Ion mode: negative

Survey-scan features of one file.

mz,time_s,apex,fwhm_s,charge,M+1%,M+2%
925.248,1036,2.1e1,9,-,-,-
425.114,1036,1.1e1,6,-,-,-
1002.312,1036,6.1e0,5,-,-,-
454.383,1036,4.1e0,2,-,-,-
759.627,1037,2.9e1,8,-,-,-
695.538,1037,2.4e1,5,-,-,-
349.245,1037,1.8e1,6,-,-,-
145.927,1037,8.1e0,15,-,-,-
118.904,1038,3.4e1,8,-,-,-
235.823,1038,1.9e1,5,-,-,-
528.452,1038,1.6e1,4,-,-,-
572.446,1038,2.1e1,3,-,-,-
197.809,1038,1.6e1,6,-,-,-
615.414,1038,8.1e0,5,-,-,-
625.467,1038,6.1e0,6,-,-,-
691.548,1039,2.6e1,9,-,-,-
160.924,1039,7.1e0,4,-,-,-
835.554,1039,6.1e0,5,-,-,-
918.695,1039,5.1e0,5,-,-,-
724.618,1039,5.1e0,5,-,-,-
700.509,1039,2.8e1,7,-,-,-
222.845,1039,2.1e1,16,-,-,-
795.613,1039,1.1e1,3,-,-,-
599.413,1040,1.1e1,4,-,-,-
145.921,1040,5.2e0,4,-,-,-
713.199,1041,2.2e1,6,-,-,-
407.277,1041,2.2e1,5,-,-,-
473.266,1041,1.9e1,4,-,-,-
312.842,1041,1.3e1,5,-,-,-
751.645,1041,7.1e0,4,-,-,-
845.582,1041,7.1e0,4,-,-,-
795.597,1041,1.6e1,3,-,-,-
125.929,1041,1.2e1,11,-,-,-
418.973,1041,5.1e0,6,-,-,-
236.820,1042,3.0e1,14,-,-,-
759.634,1042,2.9e1,5,-,-,-
452.352,1042,2.4e1,5,-,-,-
486.295,1042,1.1e1,3,-,-,-
797.631,1042,9.3e0,3,-,-,-
489.412,1042,6.1e0,4,-,-,-
645.554,1042,1.2e1,6,-,-,-
707.496,1042,9.1e0,3,-,-,-
683.519,1043,3.9e1,8,-,-,-
482.339,1043,3.3e1,8,-,-,-
220.828,1043,2.0e1,9,-,-,-
915.687,1043,2.0e1,6,-,-,-
585.380,1043,1.1e1,5,-,-,-
925.246,1043,3.8e1,4,-,-,-
681.539,1043,3.5e1,6,-,-,-
713.505,1043,1.6e1,4,-,-,-
182.992,1043,1.4e1,6,-,-,-
202.870,1043,1.3e1,5,-,-,-
760.643,1043,1.2e1,5,-,-,-
138.021,1043,7.1e0,5,-,-,-
238.832,1044,1.3e1,6,-,-,-
572.432,1045,2.1e1,8,-,-,-
293.178,1045,1.1e1,4,-,-,-
791.596,1045,7.1e0,4,-,-,-
219.825,1045,1.2e1,3,-,-,-
737.631,1045,1.2e1,4,-,-,-
468.336,1046,1.9e1,4,-,-,-
760.622,1046,1.8e1,4,-,-,-
132.996,1046,1.3e1,4,-,-,-
466.353,1046,2.4e1,4,-,-,-
263.164,1046,1.9e1,6,-,-,-
137.890,1046,1.8e1,5,-,-,-
407.274,1047,1.9e1,5,-,-,-
637.171,1047,1.6e1,9,-,-,-
495.346,1047,1.5e1,5,-,-,-
926.253,1047,1.5e1,3,-,-,-
150.891,1047,1.5e1,4,-,-,-
713.520,1048,2.0e1,4,-,-,-
368.986,1048,1.4e1,3,-,-,-
585.352,1048,7.1e0,5,-,-,-
132.902,1048,4.0e1,3,-,-,-
572.443,1048,2.6e1,5,-,-,-
714.184,1048,1.3e1,3,-,-,-
256.105,1048,8.4e0,8,-,-,-
119.903,1048,6.8e0,3,-,-,-
682.540,1049,1.3e1,5,-,-,-
198.867,1049,1.2e1,3,-,-,-
125.926,1049,1.1e1,6,-,-,-
118.902,1050,3.2e1,15,-,-,-
807.645,1050,3.2e1,2,-,-,-
681.531,1050,1.7e1,5,-,-,-
137.893,1050,1.6e1,10,-,-,-
160.852,1050,1.1e1,5,-,-,-
899.677,1050,1.1e1,4,-,-,-
759.620,1050,2.8e1,3,-,-,-
482.347,1050,1.7e1,4,-,-,-
118.934,1050,1.1e1,6,-,-,-
667.534,1051,3.8e1,7,-,-,-
197.861,1051,1.2e1,6,-,-,-
887.649,1051,1.2e1,3,-,-,-
886.666,1051,1.2e1,5,-,-,-
466.370,1052,3.8e1,7,-,-,-
699.517,1052,3.3e1,6,-,-,-
701.504,1052,9.4e0,5,-,-,-
916.667,1052,2.4e1,5,-,-,-
741.534,1052,1.6e1,5,-,-,-
1352.001,1052,6.1e0,4,-,-,-
113.991,1052,4.1e0,7,-,-,-
737.602,1053,1.1e1,5,-,-,-
236.822,1053,3.2e1,7,-,-,-
885.682,1053,2.4e1,10,-,-,-
184.866,1053,2.1e1,6,-,-,-
691.530,1053,2.1e1,4,-,-,-
795.593,1053,1.8e1,4,-,-,-
714.199,1053,1.5e1,4,-,-,-
763.603,1053,1.2e1,6,-,-,-
182.990,1053,1.1e1,5,-,-,-
160.847,1053,1.0e1,5,-,-,-
697.525,1054,2.6e1,4,-,-,-
901.689,1054,1.6e1,4,-,-,-
1029.606,1054,1.4e1,5,-,-,-
176.847,1054,7.4e0,6,-,-,-
601.388,1054,4.1e0,5,-,-,-
485.290,1054,3.7e1,4,-,-,-
887.657,1055,1.7e1,7,-,-,-
145.928,1055,1.1e1,4,-,-,-
759.638,1056,2.5e1,3,-,-,-
713.195,1056,1.9e1,3,-,-,-
789.218,1056,1.0e1,10,-,-,-
221.808,1056,3.8e1,5,-,-,-
325.187,1056,2.5e1,5,-,-,-
707.469,1056,9.8e0,5,-,-,-
779.646,1056,6.1e0,4,-,-,-
572.433,1057,2.1e1,6,-,-,-
339.198,1057,2.0e1,7,-,-,-
696.550,1057,1.9e1,4,-,-,-
808.596,1057,1.2e1,5,-,-,-
136.864,1057,2.0e1,4,-,-,-
685.523,1058,3.4e1,6,-,-,-
132.928,1058,1.1e1,6,-,-,-
202.863,1058,8.1e0,4,-,-,-
137.898,1059,1.3e1,6,-,-,-
145.932,1059,8.1e0,2,-,-,-
760.631,1059,1.7e1,9,-,-,-
120.897,1059,8.1e0,4,-,-,-
925.243,1060,2.1e1,4,-,-,-
368.982,1060,1.3e1,4,-,-,-
727.490,1060,1.0e1,4,-,-,-
485.301,1061,3.4e1,7,-,-,-
700.503,1061,1.8e1,7,-,-,-
178.848,1061,1.1e1,5,-,-,-
713.183,1062,2.0e1,6,-,-,-
712.575,1062,1.1e1,4,-,-,-
759.626,1062,2.3e1,3,-,-,-
573.453,1062,1.4e1,5,-,-,-
720.485,1063,2.5e1,3,-,-,-
787.471,1063,1.5e1,5,1,59,-
808.613,1063,1.1e1,6,-,-,-
791.611,1063,1.0e1,4,-,-,-
339.204,1063,2.0e1,6,-,-,-
137.892,1063,1.3e1,8,-,-,-
160.920,1063,1.2e1,3,-,-,-
463.213,1063,7.1e0,4,-,-,-
201.859,1064,2.3e1,6,-,-,-
139.950,1064,9.6e0,7,-,-,-
635.416,1064,8.1e0,4,-,-,-
709.528,1064,1.7e1,4,-,-,-
763.595,1064,1.6e1,6,-,-,-
168.989,1064,1.1e1,5,-,-,-
807.632,1065,3.3e1,4,-,-,-
925.251,1065,2.8e1,4,-,-,-
614.434,1065,2.4e1,3,-,-,-
667.527,1065,1.7e1,2,-,-,-
132.926,1065,1.0e1,5,-,-,-
120.900,1065,9.1e0,4,-,-,-
713.192,1067,2.7e1,7,-,-,-
102.936,1068,1.6e1,17,-,-,-
179.847,1074,3.4e1,3,-,-,-
315.732,1074,2.2e1,3,-,-,-
129.871,1074,3.5e1,4,-,-,-
157.868,1074,2.7e1,5,-,-,-
683.542,1074,2.0e1,6,-,-,-
550.646,1074,1.6e1,3,-,-,-
245.805,1075,2.7e1,6,-,-,-
130.878,1075,1.5e1,4,-,-,-
252.835,1075,3.5e1,6,-,-,-
205.842,1075,2.0e1,4,-,-,-
599.606,1075,1.9e1,4,-,-,-
100.931,1076,3.5e1,2,-,-,-
404.726,1076,2.1e1,4,-,-,-
129.940,1076,1.6e1,8,-,-,-
412.757,1076,2.5e1,5,-,-,-
603.643,1076,2.3e1,4,-,-,-
459.753,1076,2.3e1,4,-,-,-
369.769,1076,1.8e1,4,-,-,-
738.587,1076,1.7e1,3,-,-,-
180.856,1077,1.5e1,7,-,-,-
694.596,1077,1.4e1,5,-,-,-
370.770,1077,1.2e1,4,-,-,-
117.934,1077,3.6e1,6,-,-,-
379.785,1077,3.4e1,5,-,-,-
135.905,1077,3.3e1,10,-,-,-
138.871,1077,3.3e1,4,-,-,-
136.872,1077,3.3e1,2,-,-,-
299.822,1077,2.5e1,5,-,-,-
347.805,1077,2.5e1,3,-,-,-
410.777,1077,2.2e1,7,-,-,-
376.794,1077,2.1e1,4,-,-,-
101.942,1077,1.8e1,7,-,-,-
674.641,1077,1.5e1,3,-,-,-
486.694,1078,2.4e1,3,-,-,-
775.597,1078,2.3e1,3,-,-,-
416.779,1078,1.9e1,6,-,-,-
424.790,1078,3.8e1,4,-,-,-
332.805,1078,3.0e1,9,-,-,-
326.782,1078,2.4e1,5,-,-,-
578.704,1078,2.3e1,3,-,-,-
616.688,1078,2.2e1,5,-,-,-
132.871,1078,1.2e1,7,-,-,-
716.630,1079,3.8e1,3,-,-,-
759.593,1079,3.4e1,4,-,-,-
523.720,1079,2.6e1,6,-,-,-
650.638,1079,2.5e1,7,-,-,-
290.802,1079,2.1e1,4,-,-,-
146.886,1079,2.0e1,7,-,-,-
375.792,1079,1.9e1,5,-,-,-
354.773,1079,1.7e1,4,-,-,-
493.731,1079,1.6e1,6,-,-,-
582.712,1079,3.0e1,5,-,-,-
673.642,1079,2.9e1,7,-,-,-
728.611,1079,2.5e1,5,-,-,-
699.654,1079,2.2e1,4,-,-,-
188.935,1079,1.7e1,5,-,-,-
569.714,1079,1.5e1,4,-,-,-
352.772,1079,1.4e1,5,-,-,-
858.500,1079,1.4e1,4,-,-,-
138.909,1080,3.0e1,7,-,-,-
494.730,1080,2.4e1,4,-,-,-
443.765,1080,2.3e1,4,-,-,-
571.714,1080,2.1e1,7,-,-,-
172.874,1080,3.6e1,7,-,-,-
523.710,1080,2.7e1,4,-,-,-
806.577,1080,1.6e1,4,-,-,-
326.843,1081,1.7e1,4,-,-,-
564.727,1081,1.3e1,5,-,-,-
408.789,1081,3.7e1,6,-,-,-
414.772,1081,2.6e1,5,-,-,-
515.689,1081,2.0e1,3,-,-,-
436.729,1081,1.4e1,3,-,-,-
364.799,1082,3.6e1,8,-,-,-
642.650,1082,2.8e1,4,-,-,-
788.584,1082,2.5e1,5,-,-,-
538.722,1082,1.9e1,4,-,-,-
661.634,1082,1.8e1,8,-,-,-
319.809,1082,1.7e1,3,-,-,-
539.718,1082,1.6e1,3,-,-,-
767.572,1082,1.3e1,6,-,-,-
260.861,1082,1.0e1,4,-,-,-
496.723,1082,2.9e1,7,-,-,-
467.780,1082,2.5e1,7,-,-,-
794.568,1082,2.0e1,3,-,-,-
580.718,1082,1.7e1,3,-,-,-
207.931,1082,1.1e1,4,-,-,-
336.863,1083,3.6e1,10,-,-,-
639.655,1083,1.9e1,5,-,-,-
526.711,1083,1.5e1,3,-,-,-
424.792,1083,3.8e1,5,-,-,-
162.935,1083,1.6e1,4,-,-,-
611.703,1084,2.7e1,5,-,-,-
742.564,1084,1.2e1,4,-,-,-
207.838,1084,1.1e1,2,-,-,-
145.930,1084,3.0e1,4,-,-,-
703.643,1084,1.5e1,3,-,-,-
380.793,1084,1.4e1,2,-,-,-
743.555,1084,1.0e1,4,-,-,-
593.658,1084,7.5e0,6,-,-,-
118.944,1085,7.4e0,8,-,-,-
669.657,1085,1.5e1,5,-,-,-
749.564,1085,1.4e1,4,-,-,-
716.639,1086,3.1e1,4,-,-,-
116.928,1086,2.5e1,7,-,-,-
264.875,1086,1.5e1,3,-,-,-
796.544,1086,1.2e1,3,-,-,-
130.889,1086,1.1e1,5,-,-,-
460.728,1086,6.1e0,5,-,-,-
687.639,1086,2.1e1,5,-,-,-
788.561,1086,1.8e1,4,-,-,-
346.799,1086,1.3e1,3,-,-,-
617.720,1088,9.4e0,5,-,-,-
207.922,1088,9.1e0,5,-,-,-
479.718,1088,8.5e0,7,-,-,-
134.868,1088,7.1e0,5,-,-,-
134.989,1089,9.1e0,12,-,-,-
303.868,1089,9.1e0,3,-,-,-
453.787,1089,3.8e1,11,-,-,-
525.727,1089,2.5e1,4,-,-,-
230.871,1089,1.2e1,8,-,-,-
260.876,1089,1.2e1,5,-,-,-
150.922,1089,1.1e1,4,-,-,-
332.814,1089,1.0e1,5,-,-,-
101.943,1089,9.1e0,4,-,-,-
103.923,1090,2.5e1,10,-,-,-
261.871,1090,9.5e0,5,-,-,-
617.702,1090,6.3e0,4,-,-,-
192.932,1090,3.1e0,6,-,-,-
183.019,1090,1.6e1,10,-,-,-
105.938,1090,1.0e1,9,-,-,-
188.934,1090,6.8e0,5,-,-,-
137.909,1090,6.1e0,7,-,-,-
443.766,1090,5.1e0,6,-,-,-
590.663,1090,4.1e0,5,-,-,-
118.938,1091,6.8e0,4,-,-,-
610.642,1091,5.3e0,4,-,-,-
628.702,1092,8.7e0,5,-,-,-
534.721,1092,5.1e0,4,-,-,-
379.800,1092,1.8e1,5,-,-,-
683.647,1092,9.1e0,6,-,-,-
136.864,1092,4.1e0,6,-,-,-
294.839,1093,9.1e0,4,-,-,-
152.898,1093,2.3e1,15,-,-,-
116.934,1093,1.8e1,4,-,-,-
278.859,1093,1.1e1,4,-,-,-
134.986,1094,9.1e0,5,-,-,-
523.721,1094,9.1e0,6,-,-,-
216.864,1094,6.9e0,6,-,-,-
334.806,1094,2.0e1,4,-,-,-
180.903,1094,1.7e1,5,-,-,-
160.900,1094,6.1e0,4,-,-,-
566.707,1095,9.1e0,3,-,-,-
162.898,1096,1.4e1,6,-,-,-
364.803,1096,2.1e1,4,-,-,-
679.604,1096,7.1e0,2,-,-,-
116.929,1097,1.5e1,4,-,-,-
104.929,1097,7.0e0,3,-,-,-
521.730,1097,6.1e0,4,-,-,-
667.647,1097,5.1e0,4,-,-,-
218.873,1097,2.7e1,3,-,-,-
144.950,1097,7.3e0,4,-,-,-
176.854,1097,7.1e0,5,-,-,-
540.712,1097,6.1e0,6,-,-,-
230.875,1097,4.1e0,5,-,-,-
196.888,1098,4.9e0,6,-,-,-
424.790,1099,1.5e1,4,-,-,-
188.937,1099,4.1e0,4,-,-,-
457.767,1099,8.1e0,4,-,-,-
101.945,1099,6.1e0,4,-,-,-
379.789,1100,1.9e1,3,-,-,-
216.876,1100,5.1e0,6,-,-,-
274.868,1101,6.1e0,3,-,-,-
621.663,1101,5.1e0,5,-,-,-
555.695,1101,4.1e0,5,-,-,-
659.620,1101,3.0e0,3,-,-,-
117.933,1101,9.3e0,8,-,-,-
233.915,1101,6.0e0,4,-,-,-
336.856,1102,2.2e1,7,-,-,-
333.801,1102,5.1e0,5,-,-,-
677.603,1102,3.7e0,2,-,-,-
334.797,1103,1.7e1,2,-,-,-
100.936,1103,6.2e0,10,-,-,-
369.756,1103,5.1e0,4,-,-,-
362.801,1103,6.1e0,2,-,-,-
609.652,1103,3.0e0,5,-,-,-
262.866,1104,2.3e1,4,-,-,-
134.989,1104,1.4e1,7,-,-,-
136.912,1104,7.1e0,5,-,-,-
704.635,1104,3.0e0,6,-,-,-
269.826,1104,4.1e0,5,-,-,-
534.740,1104,3.0e0,5,-,-,-
143.902,1104,3.0e0,3,-,-,-
144.944,1105,6.5e0,3,-,-,-
297.847,1105,5.1e0,2,-,-,-
145.882,1105,4.1e0,5,-,-,-
116.930,1105,1.2e1,6,-,-,-
191.934,1105,5.8e0,4,-,-,-
630.606,1105,4.1e0,5,-,-,-
352.862,1106,1.5e1,6,-,-,-
162.988,1106,1.0e1,3,-,-,-
340.834,1106,6.1e0,5,-,-,-
105.938,1106,7.1e0,5,-,-,-
636.628,1106,2.0e0,6,-,-,-
150.919,1107,1.2e1,3,-,-,-
576.684,1108,4.1e0,5,-,-,-
146.888,1109,5.1e0,4,-,-,-
266.850,1109,2.0e0,3,-,-,-
217.866,1110,3.2e1,8,-,-,-
467.799,1110,7.1e0,5,-,-,-
311.817,1110,4.1e0,5,-,-,-
398.764,1110,3.0e0,3,-,-,-
284.840,1110,2.0e0,5,-,-,-
160.894,1110,1.8e1,3,-,-,-
254.846,1110,4.1e0,4,-,-,-
262.865,1111,2.4e1,4,-,-,-
115.931,1111,5.1e0,7,-,-,-
307.859,1111,2.2e1,9,-,-,-
152.902,1112,1.2e1,5,-,-,-
178.979,1112,8.8e0,2,-,-,-
379.779,1112,7.9e0,4,-,-,-
164.896,1112,5.5e0,6,-,-,-
144.895,1112,5.4e0,6,-,-,-
118.995,1113,1.1e1,7,-,-,-
651.658,1113,4.1e0,5,-,-,-
646.648,1113,3.0e0,5,-,-,-
768.575,1113,2.0e0,3,-,-,-
150.911,1113,6.1e0,3,-,-,-
103.949,1113,5.1e0,6,-,-,-
132.876,1113,4.1e0,3,-,-,-
